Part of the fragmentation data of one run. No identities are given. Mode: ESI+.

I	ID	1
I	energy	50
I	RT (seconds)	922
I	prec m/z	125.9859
      Peak m/z  rel. int. [%]
      108.0445            100
       84.9595            100

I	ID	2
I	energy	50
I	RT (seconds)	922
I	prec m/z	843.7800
      Peak m/z  rel. int. [%]
      829.5801            100

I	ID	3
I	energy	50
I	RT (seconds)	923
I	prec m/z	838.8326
      Peak m/z  rel. int. [%]
      330.5878             75
      120.0809             82
      119.4077             70
      110.0709            100
       94.8328             97
       90.1447             69
       89.9041             75
       89.6341             82

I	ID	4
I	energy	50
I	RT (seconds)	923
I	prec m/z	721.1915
      Peak m/z  rel. int. [%]
      510.9517            100
      463.6294             88

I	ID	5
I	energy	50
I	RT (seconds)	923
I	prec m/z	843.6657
      Peak m/z  rel. int. [%]
      820.4979             83
      654.3550            100
      583.2958             75
      520.0187             93

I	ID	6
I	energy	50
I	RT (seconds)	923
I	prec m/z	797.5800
      Peak m/z  rel. int. [%]
      795.4009             46
      768.4442             48
      767.4411            100
      726.3907             43
      654.3639             93
      591.4133             33
      571.0702             41
      546.2559             43
      538.2186             48

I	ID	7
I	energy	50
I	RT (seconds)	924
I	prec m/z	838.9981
      Peak m/z  rel. int. [%]
      712.5684             40
      495.2892             51
      170.9837             39
      129.1024             46
      110.0714            100

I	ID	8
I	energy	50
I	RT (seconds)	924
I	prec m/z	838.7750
      Peak m/z  rel. int. [%]
      732.8815             37
      657.4538             42
      568.0709             46
      145.9498             36
      120.0810             54
      110.0713            100

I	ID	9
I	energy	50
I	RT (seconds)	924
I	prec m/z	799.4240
      Peak m/z  rel. int. [%]
      799.5826             72
      799.2737            100

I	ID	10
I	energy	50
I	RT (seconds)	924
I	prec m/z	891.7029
      Peak m/z  rel. int. [%]
      883.3242             82
      867.5138            100
      586.8491             72
      450.2578             83

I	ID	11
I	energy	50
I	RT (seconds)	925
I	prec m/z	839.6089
      Peak m/z  rel. int. [%]
      233.1539             27
      176.9377             31
      160.1702             26
      110.0714            100

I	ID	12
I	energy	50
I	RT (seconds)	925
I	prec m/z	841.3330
      Peak m/z  rel. int. [%]
      813.4315             25
      808.4456             22
      795.4100             21
      775.4269             26
      772.9230             28
      772.4335             31
      768.4444             47
      767.4383            100
      750.4379             27
      749.4368             34
      729.4070             25
      693.3799             24
      655.3597             32
      654.3557            100
      637.3301             38
      553.3090             46
      524.2502             46
      476.2628             22
      467.1872             47
      445.2051             24

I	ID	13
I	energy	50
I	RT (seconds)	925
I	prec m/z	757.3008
      Peak m/z  rel. int. [%]
      654.3655            100
      524.2399             95

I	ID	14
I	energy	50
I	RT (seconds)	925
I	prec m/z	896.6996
      Peak m/z  rel. int. [%]
      836.2894             65
      767.4409            100
      595.8553             78

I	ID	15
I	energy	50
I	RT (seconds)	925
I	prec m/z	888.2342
      Peak m/z  rel. int. [%]
      393.4622             31
      129.1023             32
      110.0714            100

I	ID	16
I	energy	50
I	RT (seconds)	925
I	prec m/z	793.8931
      Peak m/z  rel. int. [%]
      519.4371            100

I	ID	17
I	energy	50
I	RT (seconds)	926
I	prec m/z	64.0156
      Peak m/z  rel. int. [%]
       60.0070             82
       59.7603             84
       59.6852             92
       59.6401             88
       58.1587             92
       57.0436             99
       56.2928             85
       55.3755             82
       55.1532             89
       53.0565             77
       51.3143             82
       51.0501             88
       50.3061             93
       50.2716             86
       50.0965             86
       47.8497             91
       42.9126             80
       42.8204            100
       42.2910             93
       41.8844             91

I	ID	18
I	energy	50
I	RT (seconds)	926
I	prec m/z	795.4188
      Peak m/z  rel. int. [%]
      312.3866             64
      221.9625             63
      121.1145             70
      110.0720            100
       84.0806             73

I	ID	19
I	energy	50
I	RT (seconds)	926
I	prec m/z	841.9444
      Peak m/z  rel. int. [%]
      821.4815             31
      814.4227             36
      776.4152             38
      772.4238             32
      768.4438             50
      767.4440            100
      749.4429             27
      696.3761             41
      677.3498             27
      660.3693             27
      656.3643             33
      655.3583             38
      654.3588             97
      612.3906             28
      573.3067             32
      553.3129             55
      538.2280             33
      467.1885             58
      449.2504             28
      441.1954             34
      428.2471             31
      400.1612             30

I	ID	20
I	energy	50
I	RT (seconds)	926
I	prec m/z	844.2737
      Peak m/z  rel. int. [%]
      654.3582            100

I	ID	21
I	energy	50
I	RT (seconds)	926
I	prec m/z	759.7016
      Peak m/z  rel. int. [%]
     5756.9111            100
     1082.5659             73
      872.1810             65
      850.8005             74

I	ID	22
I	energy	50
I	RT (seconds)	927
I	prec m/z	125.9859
      Peak m/z  rel. int. [%]
      108.0444            100
       84.9597             88
       56.6309             54
       51.1170             61
       49.3380             61

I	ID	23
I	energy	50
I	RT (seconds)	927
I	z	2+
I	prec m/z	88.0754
      Peak m/z  rel. int. [%]
      111.2624             11
       88.0756            100
       70.0651             66
       49.3945             12
       44.1811             10
       43.0180             19

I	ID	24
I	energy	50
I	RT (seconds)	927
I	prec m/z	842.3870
      Peak m/z  rel. int. [%]
      704.6492            100

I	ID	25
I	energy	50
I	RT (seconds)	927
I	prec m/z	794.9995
      Peak m/z  rel. int. [%]
      627.8179             90
      232.1256            100
      103.6752             73
       94.0404             81

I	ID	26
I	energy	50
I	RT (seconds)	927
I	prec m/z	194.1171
      Peak m/z  rel. int. [%]
      194.1177             57
      135.0439            100
      107.0486             24
       58.0651             29

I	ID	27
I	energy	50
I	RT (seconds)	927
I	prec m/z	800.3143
      Peak m/z  rel. int. [%]
      596.4666             74
      436.6267            100

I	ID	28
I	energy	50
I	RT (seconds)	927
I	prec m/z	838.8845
      Peak m/z  rel. int. [%]
      180.6621             32
      120.0804             39
      110.0710            100
       94.3929             32

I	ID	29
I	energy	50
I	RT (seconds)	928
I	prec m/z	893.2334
      Peak m/z  rel. int. [%]
      767.4417            100
      434.9817             70

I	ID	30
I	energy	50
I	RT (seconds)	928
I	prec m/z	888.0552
      Peak m/z  rel. int. [%]
      374.2031             37
      209.1039             54
      145.0339             38
      129.1025             50
      110.0713            100

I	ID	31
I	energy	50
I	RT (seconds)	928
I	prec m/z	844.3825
      Peak m/z  rel. int. [%]
      841.1229            100
      676.0505             96
      427.0487             90

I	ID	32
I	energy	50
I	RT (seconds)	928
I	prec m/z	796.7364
      Peak m/z  rel. int. [%]
      780.2093             37
      772.4266             51
      769.4278             42
      768.4473             36
      767.4371             92
      747.9756             43
      655.3611             47
      654.3599            100
      637.3179             35
      612.3813             36
      553.3067             43
      494.2746             51
      467.1920             44
      458.2475             36

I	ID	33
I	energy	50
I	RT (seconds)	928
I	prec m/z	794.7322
      Peak m/z  rel. int. [%]
      708.3422            100
      413.0318             93
      260.8172             95
      129.8488             98
      109.8643             92
       95.1128            100

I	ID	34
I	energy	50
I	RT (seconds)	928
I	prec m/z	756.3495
      Peak m/z  rel. int. [%]
      622.5385             29
      601.9545             30
      324.8882             26
      177.1829             28
      145.0329             25
      129.1017             49
      126.8381             26
      120.0809             51
      118.9360             25
      110.0713            100
       86.0962             56
       84.0807             80

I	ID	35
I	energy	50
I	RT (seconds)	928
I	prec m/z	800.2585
      Peak m/z  rel. int. [%]
      513.1956            100

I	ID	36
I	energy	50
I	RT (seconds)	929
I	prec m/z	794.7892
      Peak m/z  rel. int. [%]
      432.8948             63
      415.9501             61
      379.2751             55
      304.2262             61
      254.1517             56
      186.7997             54
      110.0715            100
       84.0808             67

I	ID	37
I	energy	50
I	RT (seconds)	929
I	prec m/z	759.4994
      Peak m/z  rel. int. [%]
      654.3657            100
      648.5741             95
      584.2513             97
      401.5806             88

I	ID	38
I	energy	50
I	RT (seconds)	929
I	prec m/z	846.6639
      Peak m/z  rel. int. [%]
     1004.2306            100
      846.7726             99

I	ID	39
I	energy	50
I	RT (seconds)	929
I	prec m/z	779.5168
      Peak m/z  rel. int. [%]
      749.2039             75
      722.0983            100
      712.2965             76
      683.0459             87
      680.6470             80
      654.0413             74
      601.0908             80
      592.7983             76
      575.3491             73
      556.1322             87
      535.6017             85
      523.8517             70
      523.7433             73
      522.1116             78
      508.9514             75
      506.1342             84
      419.5918             77
      404.4561             74

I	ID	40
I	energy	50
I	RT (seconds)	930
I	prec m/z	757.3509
      Peak m/z  rel. int. [%]
     3299.8127             75
     1054.6061             97
      900.4719            100
      838.4211             90
      757.4001             69

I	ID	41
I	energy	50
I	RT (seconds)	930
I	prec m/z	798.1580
      Peak m/z  rel. int. [%]
      796.3585            100
      562.9736             85

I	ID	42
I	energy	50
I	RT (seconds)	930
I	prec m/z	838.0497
      Peak m/z  rel. int. [%]
      801.9457             44
      543.6068             46
      387.9949             46
      387.9303             50
      110.0714            100

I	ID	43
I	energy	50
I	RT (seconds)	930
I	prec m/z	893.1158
      Peak m/z  rel. int. [%]
      890.4548             70
      835.6841             65
      767.4390             96
      654.3586            100

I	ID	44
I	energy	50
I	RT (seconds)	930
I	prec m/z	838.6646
      Peak m/z  rel. int. [%]
      498.4148             34
      379.1317             34
      344.6104             34
      228.4169             51
      122.8136             37
      110.0715            100
       93.2622             38
       89.6171             35

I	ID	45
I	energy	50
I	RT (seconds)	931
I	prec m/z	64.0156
      Peak m/z  rel. int. [%]
       60.0218             92
       48.6469            100

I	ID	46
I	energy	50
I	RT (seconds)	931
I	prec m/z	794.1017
      Peak m/z  rel. int. [%]
      787.5626            100

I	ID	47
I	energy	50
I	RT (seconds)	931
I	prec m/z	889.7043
      Peak m/z  rel. int. [%]
     3462.9297            100
     2068.0664             98
     1157.0331             89
      970.5640             93

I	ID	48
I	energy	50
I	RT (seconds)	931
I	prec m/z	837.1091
      Peak m/z  rel. int. [%]
      464.4841             29
      447.1866             30
      141.1030             32
      136.1714             29
      110.0713            100

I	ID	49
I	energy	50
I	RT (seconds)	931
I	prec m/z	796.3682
      Peak m/z  rel. int. [%]
      767.4644            100
      654.3626             86
      528.2406             92

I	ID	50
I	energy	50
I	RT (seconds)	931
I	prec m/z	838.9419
      Peak m/z  rel. int. [%]
      256.1819             36
      247.8419             34
      129.1033             43
      120.0812             41
      115.9911             36
      110.0709            100

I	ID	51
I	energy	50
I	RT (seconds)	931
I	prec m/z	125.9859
      Peak m/z  rel. int. [%]
      108.0447            100
       90.6278             60
       72.0501             67
       64.5272             61
       60.6099             60
       55.9951             73
       52.7604             63
       40.5805             71

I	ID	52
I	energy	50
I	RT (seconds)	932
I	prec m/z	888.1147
      Peak m/z  rel. int. [%]
      842.1633             87
      826.1924             89
      729.6899             96
      693.1334             91
      649.8474            100
      540.1336             92
      534.4609             98
      504.2906             91
      498.2516             99
      468.4136             89
      458.4244             86
      415.5447             87

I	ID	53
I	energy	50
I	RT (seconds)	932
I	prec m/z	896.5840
      Peak m/z  rel. int. [%]
      636.3533             92
      607.3560            100
      404.7723             91

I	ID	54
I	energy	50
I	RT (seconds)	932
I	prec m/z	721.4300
      Peak m/z  rel. int. [%]
      718.1978            100
      416.8698             69

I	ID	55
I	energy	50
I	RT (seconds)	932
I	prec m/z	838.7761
      Peak m/z  rel. int. [%]
      432.2892             44
      235.4193             48
      228.4188             61
      188.5056             48
      146.5228             40
      120.0808             55
      110.0710            100

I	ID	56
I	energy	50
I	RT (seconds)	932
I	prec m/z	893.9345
      Peak m/z  rel. int. [%]
      454.8915            100

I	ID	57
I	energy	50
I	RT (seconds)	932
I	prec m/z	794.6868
      Peak m/z  rel. int. [%]
      632.4318             95
      622.1356            100
      620.4951             98
      455.3410             99

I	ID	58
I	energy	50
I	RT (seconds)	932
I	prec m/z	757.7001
      Peak m/z  rel. int. [%]
      754.3928             89
      654.3652            100

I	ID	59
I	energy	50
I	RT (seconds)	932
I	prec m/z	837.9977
      Peak m/z  rel. int. [%]
      639.4150             43
      245.8778             44
      190.8582             51
      174.2158             46
      110.0713            100

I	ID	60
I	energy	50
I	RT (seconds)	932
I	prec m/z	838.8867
      Peak m/z  rel. int. [%]
      467.2968             22
      460.3033             24
      408.4659             22
      318.8491             25
      216.0239             20
      129.1028             32
      110.0716            100

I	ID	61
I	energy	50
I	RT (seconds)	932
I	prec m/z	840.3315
      Peak m/z  rel. int. [%]
      676.5142             98
      654.3584            100

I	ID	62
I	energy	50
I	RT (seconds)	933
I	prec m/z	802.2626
      Peak m/z  rel. int. [%]
      799.1604             86
      726.3010             79
      725.9435            100
      628.4867             99
      606.5568             78
      476.0521             83
      413.1058             81
      404.1038             82
      403.1478             80

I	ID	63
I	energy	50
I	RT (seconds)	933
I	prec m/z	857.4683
      Peak m/z  rel. int. [%]
      855.0392            100

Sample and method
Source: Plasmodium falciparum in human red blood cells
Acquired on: Thermo Orbitrap Exploris 240
Material: red blood cells
Strain: PfD7-GFP
Treatment: vehicle (DMSO)
Time: 8 h
Health: infected
Sample: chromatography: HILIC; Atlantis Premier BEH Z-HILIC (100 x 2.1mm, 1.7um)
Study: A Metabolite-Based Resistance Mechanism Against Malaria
